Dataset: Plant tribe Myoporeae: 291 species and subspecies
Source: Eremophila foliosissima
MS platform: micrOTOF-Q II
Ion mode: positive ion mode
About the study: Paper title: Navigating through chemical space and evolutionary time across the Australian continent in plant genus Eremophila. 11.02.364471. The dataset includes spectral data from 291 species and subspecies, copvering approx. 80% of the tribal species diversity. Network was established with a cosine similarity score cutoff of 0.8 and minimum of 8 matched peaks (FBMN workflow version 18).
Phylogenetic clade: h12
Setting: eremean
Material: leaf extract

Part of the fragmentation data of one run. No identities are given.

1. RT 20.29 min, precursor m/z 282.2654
67.054 (181), 69.070 (999), 71.085 (278), 81.069 (327), 83.085 (997), 85.102 (134), 86.058 (376), 93.070 (311), 95.086 (357), 97.064 (366), 97.102 (672), 98.108 (110), 100.078 (203), 107.089 (136), 109.101 (189), 111.081 (230), 111.114 (263), 114.092 (251), 121.100 (234), 125.096 (220), 135.116 (159), 149.133 (134)

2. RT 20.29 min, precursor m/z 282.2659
67.055 (121), 69.070 (796), 71.085 (275), 72.080 (137), 79.054 (138), 81.069 (268), 83.085 (999), 85.101 (183), 86.058 (137), 93.070 (238), 95.085 (352), 97.065 (182), 97.100 (719), 100.074 (249), 107.085 (219), 109.101 (221), 111.081 (243), 111.115 (151), 114.092 (285), 121.100 (218), 125.097 (125), 128.109 (205)

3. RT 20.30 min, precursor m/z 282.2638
69.070 (999), 71.086 (225), 81.070 (393), 83.085 (802), 85.103 (245), 86.060 (164), 93.070 (190), 95.086 (253), 97.065 (270), 97.100 (696), 100.076 (433), 107.084 (181), 109.100 (254), 111.080 (239), 111.117 (195), 114.093 (225), 121.101 (260), 123.117 (136), 125.097 (130), 128.105 (131), 135.115 (186), 163.148 (137)

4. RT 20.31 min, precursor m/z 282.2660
67.055 (196), 69.069 (999), 71.085 (223), 81.069 (366), 83.085 (894), 85.100 (154), 86.062 (112), 93.069 (272), 95.085 (336), 97.065 (384), 97.100 (665), 100.077 (356), 100.111 (102), 107.084 (260), 109.102 (209), 111.081 (232), 111.113 (184), 114.093 (168), 121.099 (205), 128.103 (119), 135.116 (235), 149.128 (137)

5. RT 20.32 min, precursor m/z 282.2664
67.055 (131), 69.069 (999), 71.085 (321), 79.053 (89), 81.071 (230), 83.049 (164), 83.085 (929), 85.102 (151), 86.059 (132), 93.070 (230), 95.087 (212), 97.064 (249), 97.101 (680), 100.074 (153), 107.085 (249), 109.100 (135), 111.083 (156), 111.116 (174), 114.091 (365), 121.103 (158), 125.096 (200), 135.118 (143)

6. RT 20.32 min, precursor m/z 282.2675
67.053 (221), 69.069 (999), 71.085 (334), 72.083 (155), 81.070 (317), 83.086 (978), 85.100 (197), 86.062 (227), 93.070 (294), 95.085 (492), 97.064 (425), 97.101 (795), 100.076 (212), 107.086 (196), 109.099 (281), 111.082 (236), 111.117 (149), 114.091 (350), 121.104 (171), 125.095 (205), 128.105 (132), 135.118 (236)

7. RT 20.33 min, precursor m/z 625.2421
121.102 (200), 271.241 (999), 319.246 (500), 363.269 (208), 517.361 (204), 521.250 (248), 538.253 (491), 539.284 (304), 565.235 (516), 566.262 (516), 568.282 (228), 581.289 (208), 607.240 (296), 608.257 (336)

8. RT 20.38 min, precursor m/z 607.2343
105.071 (646), 121.098 (504), 292.147 (625), 547.225 (999), 582.709 (494), 589.936 (555)

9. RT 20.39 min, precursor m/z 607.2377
283.220 (495), 313.230 (476), 500.669 (531), 547.232 (999)

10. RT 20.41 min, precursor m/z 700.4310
121.100 (256), 285.193 (61), 297.177 (139), 299.190 (84), 300.194 (61), 307.116 (55), 311.152 (85), 315.193 (242), 317.217 (58), 317.288 (91), 321.206 (58), 329.179 (198), 330.169 (59), 331.191 (256), 333.203 (999), 334.206 (177), 347.193 (260), 349.199 (527), 665.370 (58)

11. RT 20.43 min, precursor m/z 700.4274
82.072 (47), 109.027 (47), 121.102 (159), 199.147 (47), 217.115 (44), 239.118 (91), 259.152 (46), 297.187 (56), 299.203 (45), 311.173 (87), 313.185 (86), 315.194 (249), 317.217 (58), 321.199 (56), 329.176 (101), 331.189 (129), 333.206 (999), 334.208 (151), 347.182 (201), 349.211 (240), 350.223 (107), 510.910 (53)

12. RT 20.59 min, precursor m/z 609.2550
121.107 (50), 197.052 (43), 213.151 (47), 239.135 (42), 317.217 (45), 466.219 (52), 577.277 (48), 591.243 (90), 591.329 (65), 592.255 (67), 607.306 (47), 609.262 (999)
